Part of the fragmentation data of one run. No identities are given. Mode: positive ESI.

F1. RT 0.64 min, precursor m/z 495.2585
ms2 = [(146.0813, 11), (202.1440, 100), (220.1546, 85)]

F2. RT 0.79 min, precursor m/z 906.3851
ms2 = [(126.0552, 10), (140.0708, 4), (152.0473, 6), (170.0814, 18), (181.0861, 10), (182.0817, 7), (188.0921, 14), (200.0919, 14), (208.0737, 17), (218.1019, 5), (226.0841, 100), (244.0947, 30), (405.1871, 21), (443.1797, 4), (461.1902, 10), (648.2746, 11)]

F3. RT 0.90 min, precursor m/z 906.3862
ms2 = [(126.0553, 9), (128.0706, 3), (140.0704, 4), (152.0478, 4), (170.0813, 18), (181.0863, 10), (182.0817, 6), (188.0920, 12), (200.0919, 13), (208.0735, 18), (218.1025, 4), (226.0840, 100), (244.0946, 29), (405.1873, 19), (443.1782, 3), (461.1903, 9), (648.2753, 8)]

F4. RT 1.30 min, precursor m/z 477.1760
ms2 = [(128.0021, 3), (146.0127, 6), (164.0233, 6), (200.0595, 5), (218.0702, 15), (228.0545, 5), (258.0649, 35), (276.0757, 100), (294.0860, 5), (347.1126, 7), (388.1275, 3), (411.1437, 3), (459.1654, 13), (477.1754, 52)]

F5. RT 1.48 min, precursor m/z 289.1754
ms2 = [(83.0611, 10), (84.0814, 10), (86.0971, 16), (87.1003, 8), (98.0606, 100), (98.0969, 9), (100.1126, 15), (105.0704, 19), (116.0711, 10), (142.1231, 8), (144.1021, 30), (153.1388, 30), (155.1546, 10), (186.1686, 13), (199.1444, 12), (202.1440, 57), (243.0796, 9), (289.1788, 72)]

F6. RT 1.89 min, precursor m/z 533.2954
ms2 = [(116.0711, 11), (158.0924, 3), (168.0768, 3), (186.0877, 14), (188.0704, 6), (188.1032, 4), (213.0987, 5), (238.1185, 6), (256.1295, 9), (259.1394, 3), (283.1403, 3), (301.1509, 76), (319.1618, 6), (329.1824, 4), (374.2052, 5), (420.2100, 3), (488.2718, 4), (533.2941, 100)]

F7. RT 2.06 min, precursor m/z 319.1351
ms2 = [(84.0815, 3), (115.0370, 8), (160.1336, 5), (211.0868, 7), (227.0892, 100), (301.1179, 11), (319.1358, 88)]

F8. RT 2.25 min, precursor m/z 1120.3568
ms2 = [(188.0924, 11), (226.0692, 28), (244.0798, 35), (257.0638, 58), (275.0746, 15), (285.0582, 13), (303.0688, 12), (305.0867, 9), (377.1064, 9), (388.1214, 26), (406.1323, 89), (419.1120, 11), (447.1125, 12), (460.1423, 24), (478.1533, 100), (519.1318, 31), (665.1882, 17), (1120.3557, 74)]

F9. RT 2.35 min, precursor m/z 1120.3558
ms2 = [(226.0701, 14), (244.0795, 24), (257.0638, 36), (275.0746, 17), (285.0583, 9), (303.0684, 11), (377.1060, 7), (388.1208, 21), (406.0813, 5), (406.1324, 62), (447.1111, 11), (460.1425, 14), (478.1540, 100), (519.1367, 23), (537.1440, 8), (665.1897, 15), (899.2590, 7), (1120.3550, 59)]

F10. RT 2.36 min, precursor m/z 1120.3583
ms2 = [(138.0556, 8), (226.0690, 20), (244.0801, 25), (257.0640, 46), (275.0755, 18), (285.0582, 11), (303.0682, 8), (305.0844, 11), (388.1221, 18), (406.1327, 90), (419.1169, 9), (447.1116, 11), (460.1429, 21), (478.1541, 100), (519.1307, 21), (537.1435, 10), (665.1870, 15), (1120.3567, 71)]

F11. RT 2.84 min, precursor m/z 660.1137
ms2 = [(238.0388, 8), (246.0066, 6), (256.0494, 3), (264.0181, 71), (282.0286, 62), (453.0609, 100), (471.0715, 5)]

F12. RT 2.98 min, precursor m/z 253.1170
ms2 = [(84.0815, 5), (86.0972, 3), (105.0704, 3), (110.0718, 2), (116.0711, 3), (137.0459, 2), (140.0320, 67), (154.0843, 2), (191.1549, 2), (207.1502, 2), (235.1093, 4), (235.1483, 3), (253.1163, 100)]

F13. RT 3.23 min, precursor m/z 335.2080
ms2 = [(188.0708, 4), (189.0743, 8), (237.1463, 31), (262.1915, 4), (274.1916, 23), (289.2025, 90), (290.1863, 6), (291.2180, 5), (317.1036, 4), (335.2079, 100)]

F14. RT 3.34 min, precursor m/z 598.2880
ms2 = [(110.0718, 39), (137.0598, 3), (145.0286, 6), (156.0770, 100), (177.0549, 33), (250.1441, 8), (267.1706, 24), (443.2182, 11)]

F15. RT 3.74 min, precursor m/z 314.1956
ms2 = [(100.0762, 3), (128.0709, 24), (268.1909, 100), (314.1944, 56)]

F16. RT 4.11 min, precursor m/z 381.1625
ms2 = [(81.0715, 3), (86.0980, 2), (99.0811, 2), (123.0445, 3), (152.0685, 7), (180.0634, 2), (187.1447, 3), (222.1111, 3), (250.0688, 29), (268.0793, 14), (275.1371, 3), (293.1475, 11), (303.1325, 3), (327.1335, 4), (335.1562, 3), (345.1445, 13), (363.1530, 65), (381.1599, 100)]

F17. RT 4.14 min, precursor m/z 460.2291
ms2 = [(118.0866, 16), (136.0759, 16), (138.0551, 28), (154.0864, 36), (205.1338, 13), (241.1548, 14), (249.1599, 20), (269.1497, 38), (283.1293, 36), (295.1653, 29), (301.1399, 31), (313.1759, 78), (329.1355, 15), (396.2131, 28), (398.1926, 25), (414.2238, 16), (442.2184, 100), (460.2259, 52)]

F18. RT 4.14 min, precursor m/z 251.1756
ms2 = [(87.0447, 12), (95.0609, 2), (165.1387, 47), (251.1754, 100)]

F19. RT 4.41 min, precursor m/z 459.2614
ms2 = [(84.0798, 8), (86.0954, 8), (105.0687, 2), (116.0692, 6), (120.0793, 8), (130.0846, 2), (132.0792, 3), (169.1339, 2), (187.1440, 3), (243.1004, 3), (272.1758, 20), (298.1915, 3), (300.1709, 68), (314.1812, 3), (316.2022, 3), (326.1878, 2), (344.1972, 61), (459.2605, 100)]

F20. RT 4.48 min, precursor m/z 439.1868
ms2 = [(84.0815, 11), (86.0971, 6), (116.0710, 6), (137.0599, 9), (138.1279, 5), (201.0548, 63), (256.0606, 40), (265.0860, 8), (291.0653, 22), (296.1044, 5), (297.1121, 5), (298.1077, 14), (310.2381, 11), (323.0916, 92), (394.1653, 11), (394.2961, 8), (422.1603, 84), (439.1843, 100)]

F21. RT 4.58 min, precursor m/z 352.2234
ms2 = [(84.0814, 4), (86.0971, 3), (107.0609, 16), (120.0812, 3), (166.0865, 5), (175.1233, 45), (177.1391, 8), (193.1339, 12), (203.1098, 3), (288.2074, 6), (334.2124, 100), (352.2181, 62)]

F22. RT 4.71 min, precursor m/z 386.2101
ms2 = [(84.0814, 5), (86.0971, 3), (209.1076, 55), (210.1151, 3), (211.1233, 11), (227.1182, 10), (255.1129, 4), (277.1419, 3), (322.1919, 15), (368.1974, 100), (386.2124, 54)]

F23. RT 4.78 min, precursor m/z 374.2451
ms2 = [(166.0864, 3), (193.0974, 4), (207.1130, 6), (249.1600, 28), (250.1678, 100), (374.2445, 64)]

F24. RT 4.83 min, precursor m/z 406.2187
ms2 = [(104.0698, 7), (116.0710, 4), (166.0864, 7), (179.0942, 3), (193.0951, 4), (193.1119, 4), (221.1291, 4), (226.0897, 4), (233.1290, 13), (281.1323, 12), (282.1400, 100), (406.2191, 70)]

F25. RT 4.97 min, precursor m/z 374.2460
ms2 = [(193.0974, 3), (207.1130, 6), (249.1600, 24), (250.1678, 100), (374.2445, 64)]

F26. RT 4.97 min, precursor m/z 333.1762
ms2 = [(84.0815, 2), (105.0704, 2), (204.1753, 2), (218.1157, 8), (220.0583, 7), (236.1261, 65), (255.1131, 10), (269.1902, 2), (287.2014, 2), (297.2584, 2), (301.1194, 4), (315.1971, 2), (333.1784, 100)]

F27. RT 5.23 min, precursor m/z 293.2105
ms2 = [(79.0549, 23), (81.0706, 44), (91.0549, 27), (93.0705, 47), (95.0498, 36), (95.0862, 82), (105.0704, 42), (107.0861, 34), (109.1017, 40), (119.0859, 44), (121.1016, 24), (133.1015, 24), (137.0963, 32), (145.1014, 24), (151.1120, 100), (168.1022, 36), (177.1276, 24), (275.2006, 87)]

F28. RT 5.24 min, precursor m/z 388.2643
ms2 = [(166.0863, 4), (193.0973, 5), (207.1129, 6), (263.1756, 22), (264.1833, 100), (388.2596, 57)]

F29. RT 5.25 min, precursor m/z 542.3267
ms2 = [(126.0250, 5), (127.0328, 36), (145.0432, 9), (185.0984, 81), (186.1062, 10), (230.0963, 3), (321.1642, 3), (403.2415, 4), (421.2520, 9), (480.3270, 4), (498.3366, 100), (542.3290, 7)]

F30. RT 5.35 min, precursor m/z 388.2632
ms2 = [(166.0863, 3), (167.1071, 4), (168.1020, 4), (193.0972, 4), (207.1130, 8), (263.1755, 21), (264.1833, 100), (307.1906, 3), (388.2591, 62)]

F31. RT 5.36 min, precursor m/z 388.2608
ms2 = [(166.0862, 3), (167.1069, 3), (193.0971, 4), (207.1128, 7), (263.1755, 22), (264.1832, 100), (388.2591, 64)]

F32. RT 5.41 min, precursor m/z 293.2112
ms2 = [(81.0706, 23), (91.0548, 16), (93.0705, 24), (95.0498, 32), (95.0861, 31), (105.0704, 15), (107.0861, 20), (109.1017, 19), (111.0809, 18), (119.0859, 18), (133.1015, 16), (137.0964, 20), (149.0963, 17), (151.1120, 92), (163.1119, 22), (177.1276, 22), (275.2007, 61), (293.2100, 100)]

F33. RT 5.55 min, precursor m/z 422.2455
ms2 = [(105.0704, 4), (110.0605, 13), (166.0863, 4), (207.1131, 44), (297.1600, 25), (298.1679, 100), (301.1550, 17), (422.2471, 55)]

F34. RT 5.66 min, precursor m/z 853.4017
ms2 = [(107.0497, 3), (137.0599, 7), (201.0547, 13), (220.1335, 4), (250.1439, 5), (256.0606, 12), (291.0654, 13), (298.1074, 15), (315.1339, 15), (323.0915, 100), (422.1601, 18), (439.1867, 27), (463.1860, 4), (559.2443, 5), (587.2396, 20), (589.2546, 7), (617.2500, 17)]

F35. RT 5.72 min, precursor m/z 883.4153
ms2 = [(137.0600, 24), (169.0972, 3), (179.0704, 3), (201.0549, 16), (250.1439, 12), (256.0607, 27), (267.1711, 5), (291.0654, 14), (297.1230, 3), (298.1073, 28), (315.1342, 27), (323.0916, 100), (394.1657, 4), (422.1601, 34), (439.1868, 36), (493.1973, 13), (589.2555, 11), (617.2498, 47)]

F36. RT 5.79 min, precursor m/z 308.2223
ms2 = [(179.1304, 1), (241.1112, 7), (259.1220, 4), (262.2165, 2), (267.0907, 2), (285.1011, 13), (290.2115, 32), (303.1120, 4), (308.2221, 100)]

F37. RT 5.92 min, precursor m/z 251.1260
ms2 = [(81.0706, 3), (134.0466, 3), (167.0858, 12), (181.1015, 3), (182.0498, 51), (183.0533, 64), (194.0500, 6), (195.0530, 12), (195.0915, 4), (208.1254, 3), (209.1328, 40), (233.1565, 2), (251.1231, 100)]

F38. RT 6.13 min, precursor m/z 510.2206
ms2 = [(86.0956, 3), (104.1059, 2), (120.0641, 6), (136.0740, 2), (184.0736, 18), (188.0684, 11), (204.0635, 2), (206.0790, 3), (250.0685, 4), (301.1521, 3), (319.1268, 13), (345.1416, 2), (363.1530, 17), (436.1817, 5), (448.2224, 2), (466.1945, 58), (492.3153, 2), (510.2212, 100)]

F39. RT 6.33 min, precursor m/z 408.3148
ms2 = [(95.0861, 4), (105.0703, 4), (107.0860, 4), (145.1013, 5), (147.1170, 4), (159.1170, 6), (199.1483, 4), (213.1639, 8), (227.1792, 4), (241.1952, 4), (319.2422, 4), (336.2408, 4), (337.2528, 6), (354.2510, 11), (355.2634, 100), (372.2613, 7), (373.2739, 27), (390.2711, 4)]

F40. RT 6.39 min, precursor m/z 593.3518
ms2 = [(86.0971, 1), (188.1283, 13), (224.1432, 1), (301.1060, 1), (343.1700, 1), (344.1737, 1), (353.2471, 1), (370.2744, 1), (388.2849, 4), (401.2135, 1), (406.2955, 16), (412.2881, 1), (459.2521, 1), (503.3853, 1), (535.3461, 15), (575.3306, 1), (593.3511, 100)]

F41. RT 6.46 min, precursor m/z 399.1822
ms2 = [(285.1812, 4), (317.2092, 100), (335.2196, 20)]

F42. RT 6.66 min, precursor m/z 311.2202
ms2 = [(79.0549, 6), (81.0706, 15), (83.0863, 7), (93.0705, 10), (95.0862, 11), (99.0810, 8), (105.0704, 6), (107.0860, 10), (109.1017, 10), (119.0860, 8), (121.1016, 7), (125.0964, 10), (133.1014, 7), (139.1123, 12), (151.1120, 8), (275.2008, 22), (293.2109, 31), (311.2182, 100)]

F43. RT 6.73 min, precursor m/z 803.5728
ms2 = [(159.1169, 6), (199.1482, 3), (213.1280, 4), (213.1638, 4), (231.1381, 3), (281.2263, 6), (295.2427, 3), (305.2261, 4), (323.2371, 13), (341.2479, 100), (355.2638, 12), (359.2583, 32), (373.2742, 7)]

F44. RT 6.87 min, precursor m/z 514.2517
ms2 = [(104.1074, 4), (154.0840, 17), (176.0922, 4), (200.0683, 29), (226.0840, 10), (242.0788, 5), (244.0945, 6), (267.1469, 3), (283.1418, 25), (311.1370, 4), (313.1523, 59), (339.1318, 13), (355.1631, 6), (357.1410, 7), (357.1792, 14), (401.1687, 11), (470.2265, 20), (514.2526, 100)]

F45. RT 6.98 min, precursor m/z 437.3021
ms2 = [(81.0706, 10), (84.0815, 9), (93.0706, 7), (95.0862, 9), (105.0702, 7), (107.0860, 7), (109.1017, 6), (119.0859, 6), (121.1015, 10), (123.0557, 33), (133.1015, 6), (141.0660, 27), (145.1014, 6), (149.0963, 40), (161.1326, 7), (189.1276, 7), (419.2889, 16), (437.2987, 100)]

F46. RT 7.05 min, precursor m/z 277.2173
ms2 = [(79.0549, 23), (81.0706, 26), (91.0548, 11), (93.0705, 44), (95.0861, 23), (105.0704, 13), (107.0860, 32), (109.1016, 13), (119.0859, 16), (121.1015, 43), (133.1015, 13), (135.1170, 41), (145.1013, 8), (147.1170, 15), (149.1327, 17), (161.1327, 11), (259.2042, 12), (277.2148, 100)]

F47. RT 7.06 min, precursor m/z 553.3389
ms2 = [(84.0815, 4), (184.1124, 50), (212.1073, 5), (254.1532, 4), (279.1570, 10), (297.1668, 14), (297.1964, 100), (325.1913, 50), (410.2806, 3), (438.2755, 27), (535.3264, 5), (553.3365, 88)]

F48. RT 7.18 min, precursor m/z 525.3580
ms2 = [(292.2265, 7), (292.2627, 4), (304.2266, 8), (304.2632, 3), (306.2429, 6), (320.2588, 19), (322.2383, 7), (330.2427, 7), (332.2215, 6), (332.2586, 6), (348.2537, 51), (350.2329, 9), (358.2380, 4), (366.2644, 5), (376.2486, 10), (435.3228, 4), (507.3447, 21), (525.3578, 100)]

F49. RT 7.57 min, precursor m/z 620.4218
ms2 = [(81.0707, 4), (95.0862, 4), (230.0426, 39), (290.2115, 5), (308.2217, 11), (412.2859, 5), (413.2646, 4), (426.3033, 5), (430.2958, 19), (444.3119, 24), (448.3062, 72), (462.3218, 100), (602.4302, 4), (620.4163, 47)]

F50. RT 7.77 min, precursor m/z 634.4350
ms2 = [(426.3011, 7), (444.3115, 28), (462.3220, 100), (634.4344, 28)]

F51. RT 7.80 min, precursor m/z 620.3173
ms2 = [(230.0426, 100), (308.2222, 5), (413.2670, 7), (448.3059, 26), (620.3190, 80)]

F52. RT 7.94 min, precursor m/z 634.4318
ms2 = [(444.3112, 14), (462.3219, 100), (634.4339, 17)]

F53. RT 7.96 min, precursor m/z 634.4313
ms2 = [(444.3112, 14), (462.3218, 100), (634.4355, 19)]

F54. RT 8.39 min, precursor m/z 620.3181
ms2 = [(230.0426, 100), (413.2666, 25), (620.3195, 84)]

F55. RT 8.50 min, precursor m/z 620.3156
ms2 = [(81.0706, 4), (95.0861, 3), (110.0718, 5), (230.0426, 100), (413.2666, 28), (434.2889, 4), (448.3421, 8), (620.3170, 92)]

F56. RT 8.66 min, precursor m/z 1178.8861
ms2 = [(135.1170, 4), (175.1483, 3), (195.1381, 4), (215.1795, 6), (221.1537, 4), (243.2108, 3), (247.1692, 3), (321.2578, 4), (339.2684, 12), (340.2716, 5), (357.2790, 100), (358.2823, 48), (375.2896, 6)]

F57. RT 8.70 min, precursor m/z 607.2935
ms2 = [(110.0217, 11), (128.0321, 5), (176.9925, 26), (195.0031, 23), (251.0291, 6), (269.0398, 36), (282.0350, 6), (348.2507, 4), (366.2615, 8), (391.2938, 12), (410.7598, 9), (411.2626, 4), (417.2721, 5), (435.2834, 100), (447.2422, 5), (453.2939, 38), (515.2752, 20), (607.2937, 93)]

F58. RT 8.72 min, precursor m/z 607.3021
ms2 = [(110.0218, 10), (128.0321, 5), (176.9926, 46), (195.0031, 29), (251.0294, 12), (269.0399, 80), (282.0352, 6), (348.2522, 4), (366.2620, 10), (389.2764, 4), (391.2935, 10), (410.7609, 5), (417.2727, 5), (423.2266, 4), (435.2834, 100), (453.2938, 40), (515.2753, 45), (607.2977, 89)]

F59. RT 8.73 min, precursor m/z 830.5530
ms2 = [(155.0106, 4), (268.2637, 6), (282.2794, 13), (299.2584, 100), (379.2252, 7), (422.2672, 26), (440.2777, 34)]

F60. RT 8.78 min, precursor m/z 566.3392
ms2 = [(81.0705, 4), (95.0861, 4), (135.1172, 3), (146.0603, 100), (161.1326, 4), (174.0552, 49), (192.0657, 70), (210.1104, 4), (225.1100, 3), (320.2214, 3), (355.2624, 4), (357.2790, 9), (364.2096, 27), (380.2020, 3)]

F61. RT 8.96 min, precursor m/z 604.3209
ms2 = [(81.0706, 3), (95.0861, 4), (214.0477, 100), (413.2665, 38), (462.3213, 5), (604.3223, 96)]

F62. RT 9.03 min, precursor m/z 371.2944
ms2 = [(81.0706, 89), (93.0705, 40), (95.0861, 63), (107.0859, 45), (109.1017, 40), (119.0859, 32), (121.1015, 48), (133.1015, 34), (135.1171, 52), (147.1169, 40), (149.0963, 100), (149.1326, 43), (159.1173, 27), (161.1328, 79), (175.1483, 44), (235.1695, 31), (257.1643, 28), (353.2474, 37)]

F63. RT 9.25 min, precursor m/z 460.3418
ms2 = [(81.0706, 7), (93.0707, 4), (95.0861, 7), (105.0705, 4), (107.0860, 4), (109.1017, 6), (119.0860, 4), (120.0812, 16), (121.1016, 5), (133.1016, 4), (135.1172, 4), (150.1279, 4), (166.0860, 6), (303.2324, 4), (424.3166, 3), (425.3060, 7), (442.3320, 100), (460.3355, 57)]

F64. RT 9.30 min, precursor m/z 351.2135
ms2 = [(81.0706, 3), (95.0861, 3), (111.0445, 3), (123.0444, 71), (149.0600, 3), (163.0756, 4), (305.2473, 3), (333.2428, 43), (351.2137, 100)]

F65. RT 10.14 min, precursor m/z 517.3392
ms2 = [(76.0400, 4), (114.0376, 6), (130.0502, 6), (144.0116, 15), (156.0477, 4), (177.0330, 12), (178.0172, 3), (187.0715, 8), (202.0534, 4), (219.0437, 100), (449.3715, 6)]

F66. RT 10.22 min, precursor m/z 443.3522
ms2 = [(81.0706, 78), (83.0862, 58), (85.1018, 23), (93.0705, 20), (95.0861, 83), (97.1017, 40), (107.0860, 28), (109.1017, 55), (111.1173, 25), (121.1015, 23), (123.1171, 37), (135.1171, 20), (139.0755, 79), (149.0963, 100), (149.1325, 20), (151.0756, 23), (165.0912, 58), (443.3492, 85)]

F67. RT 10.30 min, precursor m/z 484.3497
ms2 = [(81.0705, 2), (95.0861, 2), (105.0704, 2), (109.1015, 2), (115.0370, 2), (155.0104, 2), (182.1178, 2), (194.1174, 2), (321.2767, 47), (454.3742, 6), (484.3436, 100)]

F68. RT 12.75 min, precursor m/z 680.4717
ms2 = [(85.1018, 4), (97.1017, 3), (103.0759, 3), (327.0779, 13), (355.3570, 4), (383.1407, 31), (439.2034, 57), (495.2660, 100), (551.3287, 52), (607.3912, 53), (663.4537, 32)]

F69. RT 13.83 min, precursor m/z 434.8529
ms2 = [(90.9773, 100), (220.9349, 74), (288.9222, 35)]

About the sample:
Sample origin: Mus musculus
Mass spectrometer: Q Exactive
Preparation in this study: Extraction with Phree phospholipid removal kit; LC-MS/MS on Q Exactive.
Study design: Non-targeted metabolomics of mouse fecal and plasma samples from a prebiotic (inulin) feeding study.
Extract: Phree phospholipid removal kit
Treatment: inulin prebiotic
Material: feces
Title: Plasma and Fecal Samples
MassIVE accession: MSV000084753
